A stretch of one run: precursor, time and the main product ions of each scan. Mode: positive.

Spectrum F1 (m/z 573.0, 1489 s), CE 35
strong (>30%): 459.0
medium (5-30%): 474.9 382.9
weak (<5%): 555.1 442.0

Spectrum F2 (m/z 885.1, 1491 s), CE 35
strong (>30%): 868.2 867.1 866.4 865.0 848.8 708.3 674.2 513.4 465.1
medium (5-30%): 864.2 853.0 846.9 840.6 816.9 778.3 771.0 750.2 690.3 673.3 481.1 463.9 462.0

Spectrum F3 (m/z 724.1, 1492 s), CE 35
strong (>30%): 709.2 708.1 612.2 515.2 514.3 513.2 443.1
medium (5-30%): 707.2 705.9 691.1 690.2 689.5 618.1 549.3 548.4 547.4 517.1 498.0 496.8 445.1 444.1 304.1

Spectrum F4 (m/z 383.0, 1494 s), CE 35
strong (>30%): 339.0 331.0
medium (5-30%): 365.0 364.2 349.0
weak (<5%): 348.4 263.0 250.1

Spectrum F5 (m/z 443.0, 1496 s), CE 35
strong (>30%): 426.0 266.0 200.1
medium (5-30%): 425.1 336.1 323.1 265.0 232.0 156.0

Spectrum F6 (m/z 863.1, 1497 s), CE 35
strong (>30%): 845.2 844.3 843.1 842.1 827.0 749.0 748.1 579.1
medium (5-30%): 846.2 830.8 828.4 826.2 772.8 771.7 686.1 685.1 654.0 652.9 652.2 651.6 650.6 580.0

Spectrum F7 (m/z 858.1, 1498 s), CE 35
strong (>30%): 841.1 840.0 839.2 838.0 821.9 648.7 647.4
medium (5-30%): 837.3 828.5 825.9 819.7 813.5 811.6 796.0 793.9 787.9 760.1 744.5 743.6 723.0 722.1 680.9

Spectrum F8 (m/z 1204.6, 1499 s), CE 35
strong (>30%): 1187.6 1186.6 1185.9 1001.5 873.5 872.2 802.5 744.2 673.5 645.3 613.2 560.4 461.3 444.3 443.4
medium (5-30%): 1169.2 1159.6 983.9 726.4 556.2 524.3 425.2

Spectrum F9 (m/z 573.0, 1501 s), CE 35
strong (>30%): 459.0
medium (5-30%): 554.8 475.1 383.0
weak (<5%): 474.4 442.0

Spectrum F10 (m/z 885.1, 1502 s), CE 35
strong (>30%): 868.1 867.0 866.3 865.0 848.8 840.5 708.1 674.2 513.3 465.2 464.2
medium (5-30%): 864.2 847.9 826.3 824.3 778.3 770.8 769.9 690.2 673.4 481.1 462.1

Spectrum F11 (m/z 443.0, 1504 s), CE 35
strong (>30%): 426.1 266.0 200.0
medium (5-30%): 425.2 336.1 323.0 265.0 232.0 156.0
weak (<5%): 234.0

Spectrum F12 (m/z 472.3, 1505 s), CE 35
strong (>30%): 272.2 255.2
medium (5-30%): 455.2 454.3 442.4 426.1 280.2 254.3 212.1 175.1 158.1 140.1
weak (<5%): 456.1 437.2 436.2 427.1 393.2

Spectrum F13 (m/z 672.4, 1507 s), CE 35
strong (>30%): 628.5 255.1
medium (5-30%): 655.5 654.6 653.9 642.4 637.5 593.3 472.4 385.3 272.2 270.2
weak (<5%): 619.3 610.4 571.5 454.4 383.1 368.3 288.1 212.1

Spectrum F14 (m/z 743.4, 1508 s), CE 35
strong (>30%): 725.5 699.4
medium (5-30%): 726.4 713.6 707.4 681.5 571.4 472.3 454.3 436.1 385.3 337.1 320.2 272.2 255.1
weak (<5%): 708.5 664.5 409.2 368.2 355.1 341.2 254.0

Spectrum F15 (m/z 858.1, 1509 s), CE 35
strong (>30%): 840.9 839.8 838.0 828.5 813.4
medium (5-30%): 839.0 837.2 826.3 822.1 821.4 820.0 814.3 811.7 798.3 797.4 795.1 744.0 743.3 648.9 648.0 647.1 646.5

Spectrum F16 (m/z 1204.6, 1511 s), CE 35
strong (>30%): 1187.6 1186.7 1185.8 1160.4 1159.4 1001.3 873.4 872.4 744.3 673.6 645.3 560.3 461.4 444.3
medium (5-30%): 1167.9 1089.5 930.5 870.4 854.8 802.5 613.2 443.3

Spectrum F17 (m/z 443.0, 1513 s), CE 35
strong (>30%): 426.0 266.0 200.1
medium (5-30%): 425.0 336.0 323.1 265.0 232.0 156.0
weak (<5%): 234.1 178.0

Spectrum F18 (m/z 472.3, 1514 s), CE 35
strong (>30%): 272.2 255.1
medium (5-30%): 455.3 454.4 442.3 426.2 280.2 254.3 212.1 175.1 158.0 140.0
weak (<5%): 453.8 437.2 436.2 427.1 425.4 393.3 385.2 230.1

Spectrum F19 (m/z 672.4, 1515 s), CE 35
strong (>30%): 628.4 255.0
medium (5-30%): 655.5 654.5 653.9 642.5 637.4 593.5 472.3 272.2 270.1
weak (<5%): 611.4 610.3 571.5 454.3 385.4 383.3 368.4 212.1

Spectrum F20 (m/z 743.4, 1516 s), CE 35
strong (>30%): 725.5 699.5
medium (5-30%): 726.4 713.6 707.5 681.5 571.4 472.4 454.2 436.1 385.2 368.4 337.1 320.1 272.2 255.2
weak (<5%): 664.4 654.4 409.3 359.2 341.3 254.1

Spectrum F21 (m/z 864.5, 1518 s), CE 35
strong (>30%): 846.6 820.5 804.6 708.5
medium (5-30%): 847.7 846.0 834.5 804.0 802.5 690.5 664.4
weak (<5%): 828.6 786.6 760.6 410.3

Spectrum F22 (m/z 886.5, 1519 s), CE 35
strong (>30%): 842.5
medium (5-30%): 868.5
weak (<5%): 869.2 867.7 865.7 853.5 850.0 824.5 812.6 513.4

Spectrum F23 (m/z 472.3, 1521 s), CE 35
strong (>30%): 272.2 255.1
medium (5-30%): 455.1 454.2 442.3 436.3 427.1 426.2 280.2 254.4 212.1 175.1 158.1 140.0
weak (<5%): 456.0 437.3 425.3 230.1

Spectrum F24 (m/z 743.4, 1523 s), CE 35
strong (>30%): 725.5 699.5
medium (5-30%): 726.4 713.5 707.4 681.5 664.5 472.3 454.2 436.1 385.3 337.0 320.1 272.2 255.1 254.2
weak (<5%): 708.5 654.5 571.5 368.3 355.2 341.1

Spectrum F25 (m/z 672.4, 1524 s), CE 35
strong (>30%): 628.4 255.0
medium (5-30%): 655.5 654.6 654.0 642.5 637.5 472.4 385.3 272.2 270.2
weak (<5%): 638.5 636.7 619.4 610.4 593.4 454.4 383.2 368.3 212.1

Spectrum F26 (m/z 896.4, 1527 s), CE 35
strong (>30%): 852.4 851.4 792.4 791.4
medium (5-30%): 878.5 877.6 859.8 836.4 835.3 834.3 833.3 821.3 762.5
weak (<5%): 866.3 822.4 807.4 782.0 777.3 761.3 475.1

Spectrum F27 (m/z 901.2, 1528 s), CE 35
strong (>30%): 884.3 883.5 724.2 690.2 481.2
medium (5-30%): 885.2 882.6 864.8 856.5 842.2 794.2 786.9 766.2 725.3 706.1 529.1 513.2 497.1 482.2 479.2 443.1 272.2

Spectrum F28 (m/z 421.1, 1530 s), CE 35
strong (>30%): 210.0
medium (5-30%): 404.1 403.3

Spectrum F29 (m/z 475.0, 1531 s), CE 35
strong (>30%): 458.1 457.3 266.0
medium (5-30%): 298.0 295.9 263.9 232.0
weak (<5%): 456.3 438.8 429.8 365.9

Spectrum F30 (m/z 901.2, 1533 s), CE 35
strong (>30%): 884.2 882.8 724.2 690.2 481.1
medium (5-30%): 885.2 881.0 864.8 856.5 842.3 794.2 786.8 766.1 725.3 706.1 691.3 513.1 497.2 482.2 479.1 443.1 272.1

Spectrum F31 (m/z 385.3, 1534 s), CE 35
strong (>30%): 367.2 349.4 340.9 321.9 175.1
medium (5-30%): 376.0 368.2 366.6 365.0 353.9 350.5 348.7 340.2 333.0 332.2 323.4 298.3 272.1
weak (<5%): 385.2 339.0 264.2 158.0

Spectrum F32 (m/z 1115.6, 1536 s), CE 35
strong (>30%): 853.5
medium (5-30%): 1097.5 1096.9 1094.8 1079.0 969.4 898.5 880.5 852.8 827.4 809.4 782.6 710.4 707.4 685.5 641.3 636.4 565.5 395.2
weak (<5%): 904.8 835.5 781.2

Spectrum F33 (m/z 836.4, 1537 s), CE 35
strong (>30%): 818.5 806.6
medium (5-30%): 817.7 816.1 800.6 800.0 746.6 721.9
weak (<5%): 803.9 776.5 758.4 626.9 625.1

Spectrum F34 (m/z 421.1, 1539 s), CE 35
strong (>30%): 404.0 209.9
medium (5-30%): 403.2

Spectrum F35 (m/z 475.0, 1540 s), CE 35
strong (>30%): 458.0 457.2 266.0
medium (5-30%): 429.9 298.0 295.9 232.0
weak (<5%): 456.3 439.0 263.9

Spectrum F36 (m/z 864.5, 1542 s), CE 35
strong (>30%): 846.6 820.5 804.6 708.4
medium (5-30%): 847.5 845.9 828.6 804.0 802.5 690.6 664.5
weak (<5%): 834.7 786.5 760.5

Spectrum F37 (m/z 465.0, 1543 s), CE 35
strong (>30%): 446.9 445.0
medium (5-30%): 448.0 256.0
weak (<5%): 433.0 432.0 388.9 347.8

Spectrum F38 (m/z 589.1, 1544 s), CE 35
strong (>30%): 572.2 571.0 570.3 568.9 553.0 475.1
medium (5-30%): 580.1 579.2 557.1 550.9 545.0 543.1 500.1 497.0 496.0 495.0 490.9 474.1 463.9 443.1 442.0 306.1

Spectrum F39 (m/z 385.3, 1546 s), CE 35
strong (>30%): 368.2 367.1 349.2 341.0 322.0 175.2
medium (5-30%): 385.0 366.2 365.1 354.1 351.2 350.2 340.4 333.0 332.2 323.2 298.1 158.1
weak (<5%): 376.1 357.1 157.1 130.0

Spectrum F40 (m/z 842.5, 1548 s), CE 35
strong (>30%): 824.5 798.5 436.2
medium (5-30%): 825.6 812.6 780.5 672.5 571.5 553.3 535.2 472.3 454.2 435.6 422.2 385.3 368.3 353.2 320.2 282.1 272.1 255.2 254.1

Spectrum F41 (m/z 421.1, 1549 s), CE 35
strong (>30%): 404.0 210.0
medium (5-30%): 403.2

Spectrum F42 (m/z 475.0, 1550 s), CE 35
strong (>30%): 458.0 457.1 265.9
medium (5-30%): 456.0 439.0 429.8 297.9 295.9 232.0
weak (<5%): 366.0 338.8 337.9 296.9 263.9

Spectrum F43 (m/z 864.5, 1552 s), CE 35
strong (>30%): 846.5 804.6 708.5
medium (5-30%): 847.6 828.6 820.5 803.9 802.5
weak (<5%): 834.6 760.6 690.6 664.5

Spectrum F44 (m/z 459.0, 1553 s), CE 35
strong (>30%): 442.0 441.1 383.0 352.0 339.1
medium (5-30%): 440.3 426.9 426.0 423.2 401.1 338.5 331.0 250.1
weak (<5%): 449.9 439.4 427.9 407.8 400.3 281.0 232.1

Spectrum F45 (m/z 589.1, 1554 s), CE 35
strong (>30%): 571.0 570.3 569.1 552.9 475.1
medium (5-30%): 580.5 579.5 572.0 557.9 556.9 553.9 552.1 550.7 545.0 543.0 531.1 496.0 494.9 492.3 490.9 474.1 443.1

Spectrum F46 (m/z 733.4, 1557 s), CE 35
strong (>30%): 716.4 490.2 377.2 262.0 244.2
medium (5-30%): 715.6 714.8 698.3 472.3 462.3 360.2 359.1 357.3 342.1 245.1 226.1
weak (<5%): 619.4 318.2 234.0

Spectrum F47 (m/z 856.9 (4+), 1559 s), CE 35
strong (>30%): 787.7
medium (5-30%): 1049.9 974.5 950.9 927.1 898.1 874.5 805.4 783.3 513.4
weak (<5%): 1054.5 971.9 879.4 878.7

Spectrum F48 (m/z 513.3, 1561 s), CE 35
strong (>30%): 496.3 495.3 339.2
medium (5-30%): 494.2 493.1 481.0 479.3 478.3 453.3 451.4 416.3 381.2 356.2 338.3 311.2 304.0 302.1 268.1 255.1 175.1 155.0
weak (<5%): 326.2

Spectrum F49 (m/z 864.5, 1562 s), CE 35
strong (>30%): 846.5 804.5 708.4
medium (5-30%): 847.6 834.6 828.6 820.6 802.5 664.4
weak (<5%): 828.0 819.9 690.5

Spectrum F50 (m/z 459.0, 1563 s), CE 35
strong (>30%): 442.0 441.0 382.9 352.1 338.9
medium (5-30%): 440.1 427.0 425.9 401.1 350.0 331.1 250.1
weak (<5%): 427.9 422.9 415.1 414.1 413.1 399.9 365.9 281.0 249.1 232.0

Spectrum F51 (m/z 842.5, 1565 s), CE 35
strong (>30%): 824.5 798.6 436.1
medium (5-30%): 825.5 812.6 807.6 806.5 780.5 672.5 571.4 553.3 535.2 508.4 472.4 454.2 422.2 385.2 353.0 282.0 272.1 255.2 254.1

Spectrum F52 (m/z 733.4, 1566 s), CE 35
strong (>30%): 716.3 715.2 377.2 262.0 244.2
medium (5-30%): 698.4 697.0 619.0 490.2 472.3 462.2 376.6 360.1 359.2 357.3 342.1 245.1 234.1 226.2
weak (<5%): 712.9 445.3 318.0

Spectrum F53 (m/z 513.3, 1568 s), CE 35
strong (>30%): 496.3 495.2 339.2
medium (5-30%): 494.1 493.0 481.0 479.2 478.2 477.0 469.1 468.3 467.1 453.4 406.1 356.2 326.1 311.2 304.1 302.0 268.1 255.2 175.1

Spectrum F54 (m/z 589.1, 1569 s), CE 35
strong (>30%): 572.0 571.0 570.3 553.0 545.0 475.0
medium (5-30%): 580.5 579.8 579.1 569.2 556.9 552.2 550.9 544.1 543.0 542.4 516.1 496.1 495.0 491.1 474.2 443.0

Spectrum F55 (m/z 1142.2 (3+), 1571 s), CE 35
strong (>30%): 1457.1 1317.8 1311.2 1310.4 1050.1 1049.5 513.4
medium (5-30%): 1458.0 1456.2 1448.0 1425.9 1389.9 1347.0 1318.7 1312.3 1302.5 1124.3 1106.0 1104.6 1043.9 805.3 514.4

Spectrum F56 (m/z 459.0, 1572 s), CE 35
strong (>30%): 442.1 441.2 383.0 352.1 338.9
medium (5-30%): 440.3 427.0 425.9 423.1 368.1 348.8 332.1 331.0 250.0
weak (<5%): 428.0 422.0 414.0 413.1 401.1 396.0 365.0 349.9

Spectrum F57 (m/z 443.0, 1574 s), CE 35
strong (>30%): 426.1 266.0 200.0
medium (5-30%): 425.1 409.9 336.0 323.0 265.0 232.0 156.0
weak (<5%): 424.1 234.0

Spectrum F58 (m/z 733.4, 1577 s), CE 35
strong (>30%): 716.4 490.1 377.2 262.2 244.1
medium (5-30%): 715.6 714.8 713.1 700.9 698.4 696.9 619.0 473.2 472.3 462.2 360.2 359.1 357.2 342.2 245.1 234.1 226.2

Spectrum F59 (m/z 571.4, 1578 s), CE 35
strong (>30%): 554.3 553.3 255.2
medium (5-30%): 552.6 551.9 550.9 541.3 538.9 536.0 535.0 532.8 526.8 525.0 513.0 478.0 458.1 457.1 454.2 368.2 354.2 272.2 212.1

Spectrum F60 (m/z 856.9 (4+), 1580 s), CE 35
strong (>30%): 787.7
medium (5-30%): 1054.7 1049.9 974.4 950.8 927.2 898.6 897.9 879.0 874.5 839.0 838.1 805.4 787.1 783.0 647.4 513.3
weak (<5%): 926.5 873.6 836.9 820.9 574.4

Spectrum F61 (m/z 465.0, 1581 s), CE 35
strong (>30%): 450.0 449.2
medium (5-30%): 448.2 447.5 446.0 431.1 430.2 395.2 255.8
weak (<5%): 435.0 390.3 358.1

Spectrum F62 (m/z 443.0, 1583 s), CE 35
strong (>30%): 426.1 266.0 265.1 200.0
medium (5-30%): 425.2 424.1 409.8 336.0 323.0 234.0 232.1 156.0
weak (<5%): 333.9 178.1

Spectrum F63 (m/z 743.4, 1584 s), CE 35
strong (>30%): 725.5 699.5
medium (5-30%): 726.5 724.8 713.5 707.6 706.9 698.8 681.4 472.3 454.2 436.1 385.3 337.1 320.1 272.2 255.1
weak (<5%): 708.5 629.0 368.5 355.2 254.1

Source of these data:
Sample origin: Homo sapiens
MS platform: Thermo LTQ XL
Fraction: gel slice 13
Treatment: exercise on treadmill
Method: gel loaded with 175ug_Peptide
Material: sweat
Run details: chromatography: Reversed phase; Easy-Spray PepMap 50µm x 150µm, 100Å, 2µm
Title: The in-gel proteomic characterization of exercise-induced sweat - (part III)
